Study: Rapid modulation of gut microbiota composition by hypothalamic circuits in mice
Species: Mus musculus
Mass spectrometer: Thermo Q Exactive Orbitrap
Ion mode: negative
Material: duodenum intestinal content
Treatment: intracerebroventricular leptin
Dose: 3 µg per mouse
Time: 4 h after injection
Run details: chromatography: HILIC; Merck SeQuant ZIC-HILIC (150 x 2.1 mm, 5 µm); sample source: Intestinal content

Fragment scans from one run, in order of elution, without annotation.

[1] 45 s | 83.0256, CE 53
Product m/z,norm. int.
60.5540,107
83.0255,999

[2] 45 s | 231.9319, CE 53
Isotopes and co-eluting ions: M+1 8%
Product m/z,norm. int.
61.9884,514
91.9920,815
95.9582,378
99.9270,999
223.2600,414

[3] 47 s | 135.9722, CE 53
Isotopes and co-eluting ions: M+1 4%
Product m/z,norm. int.
50.4735,227
54.1942,249
58.2294,244
60.9742,262
61.3055,266
61.9884,999
65.1630,236
80.6969,234
128.7206,287
135.9722,612

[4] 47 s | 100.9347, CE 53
Product m/z,norm. int.
51.1906,317
51.1930,302
52.5023,278
54.7927,330
76.8997,356
87.3761,359
91.9913,999

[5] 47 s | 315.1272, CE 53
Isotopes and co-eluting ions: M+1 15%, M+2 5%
Product m/z,norm. int.
68.0160,29
79.9578,745
80.9658,55
91.9919,127
95.9532,999
96.9612,408
148.0542,111
205.1245,88
220.1464,61
315.1262,181

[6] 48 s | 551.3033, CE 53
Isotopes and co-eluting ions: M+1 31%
Product m/z,norm. int.
79.9578,160
91.9876,35
91.9929,98
96.9611,999
109.8617,29
551.3078,144

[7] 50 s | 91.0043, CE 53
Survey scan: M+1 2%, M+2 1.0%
Product m/z,norm. int.
55.9952,878
58.2106,999
63.2609,810
79.8945,899
85.6907,867

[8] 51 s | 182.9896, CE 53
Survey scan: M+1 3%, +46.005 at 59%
Product m/z,norm. int.
68.9959,999
112.9871,254

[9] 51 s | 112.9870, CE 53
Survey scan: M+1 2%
Product m/z,norm. int.
68.9958,999
91.9908,20
112.9871,36

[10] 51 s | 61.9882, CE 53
Product m/z,norm. int.
61.9884,999

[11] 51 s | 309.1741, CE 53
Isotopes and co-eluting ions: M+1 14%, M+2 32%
Product m/z,norm. int.
57.9777,31
63.0789,34
79.9577,482
83.9743,40
91.9921,147
95.9532,252
96.9611,999
120.9836,36
162.2067,39
274.2843,41
309.1758,240

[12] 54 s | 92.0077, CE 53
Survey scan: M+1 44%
Product m/z,norm. int.
53.7206,736
54.3009,757
54.5267,765
67.8031,999
74.6914,885
76.8636,915

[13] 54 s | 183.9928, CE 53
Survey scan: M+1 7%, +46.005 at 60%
Product m/z,norm. int.
61.0727,565
68.9962,887
80.0029,513
90.1223,616
91.9927,999
129.1475,552

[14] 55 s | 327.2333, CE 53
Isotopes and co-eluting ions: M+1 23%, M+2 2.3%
Product m/z,norm. int.
59.0138,241
81.9540,446
91.9874,721
91.9936,999
119.0517,420
144.9044,296
145.0448,307
299.7279,293

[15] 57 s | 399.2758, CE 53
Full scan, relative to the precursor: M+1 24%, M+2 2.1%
Product m/z,norm. int.
79.9577,999
91.9902,540
96.9612,217
134.1652,192
184.9431,195
271.3158,184

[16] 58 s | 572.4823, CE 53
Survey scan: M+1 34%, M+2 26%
Product m/z,norm. int.
61.9884,62
79.9578,219
91.9898,215
91.9950,69
281.9851,80
572.4844,999

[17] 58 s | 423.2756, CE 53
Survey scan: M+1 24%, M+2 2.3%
Product m/z,norm. int.
58.0872,164
64.9037,157
67.0925,173
79.9578,999
80.9659,343
86.0018,208
91.9886,384
91.9936,411
96.9615,756

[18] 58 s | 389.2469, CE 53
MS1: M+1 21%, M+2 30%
Product m/z,norm. int.
59.0468,57
63.9625,202
69.0346,150
79.9577,999
80.9657,247
91.9877,107
91.9929,178
153.0937,63
250.1406,69
327.2706,138
343.2646,258
345.2800,131

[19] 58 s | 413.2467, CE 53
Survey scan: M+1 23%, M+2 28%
Product m/z,norm. int.
51.6384,328
59.2809,296
61.2498,298
91.9910,999

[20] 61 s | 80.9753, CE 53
Product m/z,norm. int.
67.4467,999

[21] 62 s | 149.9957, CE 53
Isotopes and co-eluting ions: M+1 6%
Product m/z,norm. int.
91.9902,152
106.0058,565
135.0337,125
149.9958,999

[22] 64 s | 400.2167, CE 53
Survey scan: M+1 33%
Product m/z,norm. int.
61.0283,128
63.9422,119
79.9578,999
91.9908,529
124.0092,609
201.9200,163
214.8109,142
243.1310,165
267.1029,153
304.9339,145
380.8794,154
392.9579,201

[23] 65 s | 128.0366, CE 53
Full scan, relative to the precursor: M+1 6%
Product m/z,norm. int.
53.9047,181
91.9927,999
95.8919,240
128.0368,779

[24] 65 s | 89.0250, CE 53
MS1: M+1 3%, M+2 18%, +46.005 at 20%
Product m/z,norm. int.
59.8507,114
61.3141,96
89.0250,999

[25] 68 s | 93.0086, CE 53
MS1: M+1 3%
Product m/z,norm. int.
59.5131,976
62.9807,999

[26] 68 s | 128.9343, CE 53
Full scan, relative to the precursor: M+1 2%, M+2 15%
Product m/z,norm. int.
84.9437,999
91.9907,245
102.9632,103

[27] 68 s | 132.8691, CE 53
Product m/z,norm. int.
52.0696,122
58.0684,96
68.9959,107
76.0972,111
91.9910,381
106.1036,110
132.8692,999

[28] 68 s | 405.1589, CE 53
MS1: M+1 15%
Product m/z,norm. int.
79.9575,768
91.9882,343
91.9940,298
138.9224,142
148.0546,207
163.0773,999
405.1621,302

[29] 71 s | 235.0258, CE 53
Product m/z,norm. int.
56.0573,781
79.0377,783
91.9891,969
91.9943,999
158.8655,833

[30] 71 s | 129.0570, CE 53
Product m/z,norm. int.
64.9672,148
84.9438,999
91.9891,660
103.0680,160
